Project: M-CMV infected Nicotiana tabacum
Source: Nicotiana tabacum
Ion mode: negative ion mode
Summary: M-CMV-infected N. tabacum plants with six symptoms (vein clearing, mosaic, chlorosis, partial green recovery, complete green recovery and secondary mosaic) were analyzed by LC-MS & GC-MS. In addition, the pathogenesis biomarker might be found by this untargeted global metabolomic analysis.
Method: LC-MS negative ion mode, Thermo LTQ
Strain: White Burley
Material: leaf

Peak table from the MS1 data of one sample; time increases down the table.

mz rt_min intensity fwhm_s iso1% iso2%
485.5 5.51 6.1e3 2 - -
675.4 5.51 8.3e4 2 36 9
833.7 5.51 2.8e4 9 44 17
751.4 5.51 2.3e4 13 45 -
712.7 5.52 5.2e4 6 41 15
205.2 5.52 3.3e4 2 16 -
267.4 5.52 1.1e4 3 - -
489.4 5.53 1.6e4 2 - -
373.3 5.53 1.2e4 3 - -
750.6 5.53 9.7e3 7 - -
483.5 5.53 8.2e3 2 - -
872.3 5.53 5.3e3 5 - -
409.5 5.53 5.1e3 3 24 -
331.4 5.54 2.5e5 46 25 -
305.2 5.54 2.5e5 2 21 3
286.6 5.54 1.1e5 2 20 2
285.6 5.54 2.8e4 2 - -
712.0 5.54 1.1e4 8 - -
381.4 5.54 5.3e3 2 - -
367.5 5.54 8.7e3 3 30 -
763.7 5.54 8.7e3 12 - -
748.7 5.54 8.3e3 8 - -
396.3 5.55 1.5e4 1 39 -
697.5 5.55 7.7e3 2 - -
698.5 5.55 6.1e3 2 72 -
255.3 5.56 1.6e6 2 17 2
473.5 5.56 4.9e5 2 32 5
675.4 5.56 1.5e5 2 39 9
534.9 5.56 5.0e4 2 33 -
511.2 5.56 3.8e4 2 - -
301.2 5.56 9.9e3 2 - -
587.3 5.56 9.5e3 2 36 -
701.3 5.56 8.0e3 3 38 -
601.3 5.56 7.5e3 2 - -
918.5 5.56 6.3e3 3 40 -
741.7 5.56 5.3e3 3 - -
509.5 5.56 1.0e4 2 - -
804.7 5.56 9.4e3 2 56 -
819.7 5.56 8.7e3 8 67 -
803.9 5.56 6.6e3 3 - -
495.4 5.58 8.4e3 3 34 -
749.5 5.58 7.8e3 14 - -
352.4 5.59 5.7e3 2 - -
281.3 5.59 5.1e5 2 19 -
513.3 5.59 4.1e4 2 27 -
942.5 5.59 7.2e3 11 - -
562.8 5.59 7.2e3 2 24 9
871.1 5.59 5.3e3 4 - -
613.3 5.59 5.1e3 2 - -
915.4 5.60 4.7e4 11 53 23
839.6 5.60 3.6e4 4 49 26
953.6 5.61 2.1e4 6 - -
843.7 5.61 6.1e3 7 68 -
677.4 5.62 2.1e4 2 36 -
302.6 5.62 1.2e4 2 32 -
954.6 5.63 1.2e4 8 - -
513.3 5.64 4.3e4 2 27 11
873.1 5.64 1.2e4 6 - -
727.6 5.64 5.6e3 2 54 -
673.7 5.64 5.0e3 10 - -
349.2 5.65 2.4e4 2 24 -
645.8 5.65 2.0e4 50 51 -
348.5 5.65 1.0e4 5 - -
269.3 5.66 4.4e4 2 23 -
333.5 5.66 2.1e4 39 - -
941.6 5.66 1.6e4 9 - -
685.5 5.66 8.6e3 7 46 -
485.5 5.66 6.2e3 2 47 -
219.2 5.66 7.9e4 3 17 3
873.7 5.66 2.4e4 30 - -
923.2 5.66 1.6e4 3 - -
925.4 5.66 1.3e4 7 - -
379.4 5.66 7.4e3 4 - -
336.5 5.67 8.9e4 4 29 5
411.9 5.67 3.1e4 4 27 5
339.5 5.67 1.1e4 3 28 -
940.6 5.68 2.9e4 14 - -
677.3 5.68 2.9e4 2 32 -
398.0 5.68 1.4e4 3 - -
872.7 5.68 1.2e4 3 - -
399.1 5.68 8.2e3 4 - -
373.6 5.68 6.5e3 4 - -
664.8 5.68 5.1e3 9 - -
499.5 5.68 1.2e4 2 36 13
380.1 5.68 1.2e4 5 - -
411.2 5.68 5.4e3 4 - -
952.9 5.69 6.1e3 8 - -
923.4 5.70 2.2e4 12 - -
924.4 5.70 2.1e4 10 - -
937.5 5.71 2.0e5 11 70 -
748.9 5.71 5.2e3 6 - -
773.4 5.72 1.9e5 7 43 14
745.6 5.72 2.3e4 7 47 -
926.4 5.72 5.0e3 11 - -
778.4 5.73 1.3e4 14 - -
295.5 5.73 5.0e3 2 - -
318.6 5.73 1.8e6 2 18 3
637.6 5.73 6.3e4 2 34 11
636.9 5.73 4.0e4 3 - -
676.5 5.73 3.8e4 2 34 -
764.6 5.73 1.0e4 2 67 -
665.5 5.73 9.5e3 3 - -
650.7 5.73 7.2e3 2 62 -
663.8 5.73 6.7e3 2 - -
653.6 5.73 5.7e3 2 - -
697.1 5.73 5.4e3 2 45 -
317.6 5.74 4.1e5 2 - -
316.7 5.74 8.4e4 2 - -
675.7 5.74 1.7e4 3 - -
711.1 5.74 1.7e4 2 - -
664.6 5.74 1.3e4 3 - -
954.7 5.74 1.1e4 2 85 22
653.3 5.74 9.8e3 3 45 -
703.6 5.74 8.6e3 6 52 -
364.3 5.74 6.9e3 2 - -
667.7 5.74 6.2e3 10 - -
696.8 5.74 5.6e3 3 52 -
315.4 5.74 5.1e3 5 - -
599.4 5.75 1.0e4 3 58 -
922.7 5.76 6.1e3 8 - -
731.7 5.76 5.4e3 12 - -
186.1 5.77 2.4e4 124 - -
776.6 5.77 1.1e4 10 - -
329.2 5.77 8.6e3 7 30 -
283.4 5.78 1.4e6 2 19 2
641.2 5.78 4.4e4 2 32 10
567.2 5.78 2.8e4 1 - -
791.7 5.78 6.5e3 45 - -
729.3 5.78 6.1e3 2 - -
635.2 5.78 5.5e3 5 - -
777.4 5.79 2.3e4 14 - -
855.7 5.79 5.6e3 6 73 -
662.9 5.79 5.0e3 26 55 -
559.6 5.79 3.0e4 17 55 23
749.5 5.79 7.9e3 7 67 -
515.3 5.79 6.3e3 7 - -
350.5 5.79 6.2e3 4 - -
731.6 5.79 5.4e3 6 - -
106.9 5.79 5.4e3 6 - -
277.4 5.80 9.7e3 3 - -
373.4 5.80 8.4e3 10 - -
350.7 5.80 6.8e3 3 - -
445.5 5.81 9.9e4 40 38 -
759.7 5.81 4.1e4 41 - -
375.3 5.81 1.1e4 3 - -
459.6 5.81 1.1e4 10 44 24
731.2 5.81 5.6e3 2 - -
345.4 5.81 4.4e5 49 26 8
517.6 5.81 1.7e4 17 51 -
301.1 5.81 1.5e4 2 - -
653.4 5.81 8.7e3 3 56 -
374.5 5.81 8.0e3 4 - -
661.8 5.81 6.5e3 5 - -
309.5 5.81 6.0e3 2 - -
227.3 5.82 2.6e4 2 16 -
428.6 5.82 1.5e4 5 - -
311.5 5.82 1.1e4 5 30 -
751.5 5.82 7.6e3 11 - -
397.0 5.82 6.4e3 4 - -
519.6 5.82 5.8e3 6 - -
793.7 5.82 5.1e3 6 - -
760.7 5.83 2.6e4 46 60 27
789.6 5.83 2.4e4 10 53 -
718.7 5.83 2.0e4 20 - -
702.7 5.83 1.8e4 3 - -
748.6 5.83 1.2e4 5 - -
666.9 5.83 9.5e3 7 - -
417.4 5.83 8.6e3 12 - -
166.1 5.83 6.8e3 112 - -
862.7 5.83 6.5e3 3 86 -
804.0 5.83 5.4e3 4 - -
772.8 5.84 9.4e3 5 - -
385.1 5.84 8.7e3 4 - -
183.2 5.84 6.3e3 59 - -
801.8 5.84 5.9e3 2 - -
943.6 5.84 5.4e3 4 - -
367.4 5.84 5.4e3 8 - -
122.3 5.84 5.2e3 2 - -
357.1 5.84 1.2e6 3 20 4
400.0 5.84 2.7e5 3 - -
671.2 5.84 2.0e4 3 43 -
418.3 5.84 1.2e4 4 - -
420.3 5.84 1.0e4 2 - -
405.5 5.84 1.0e4 18 - -
392.7 5.84 9.2e3 2 - -
704.2 5.84 8.7e3 6 - -
690.3 5.84 6.5e3 4 - -
431.4 5.84 5.6e3 6 - -
734.9 5.84 5.4e3 5 - -
400.9 5.85 1.9e6 3 20 -
283.5 5.85 1.7e6 3 19 2
715.2 5.85 7.1e5 3 34 14
91.0 5.85 3.7e5 3 4 -
135.0 5.85 3.4e5 3 5 2
356.5 5.85 2.1e5 3 - -
375.1 5.85 5.7e4 4 17 12
712.7 5.85 1.8e4 5 - -
398.1 5.85 1.2e4 5 - -
449.1 5.85 1.1e4 2 13 -
723.6 5.85 1.0e4 2 46 -
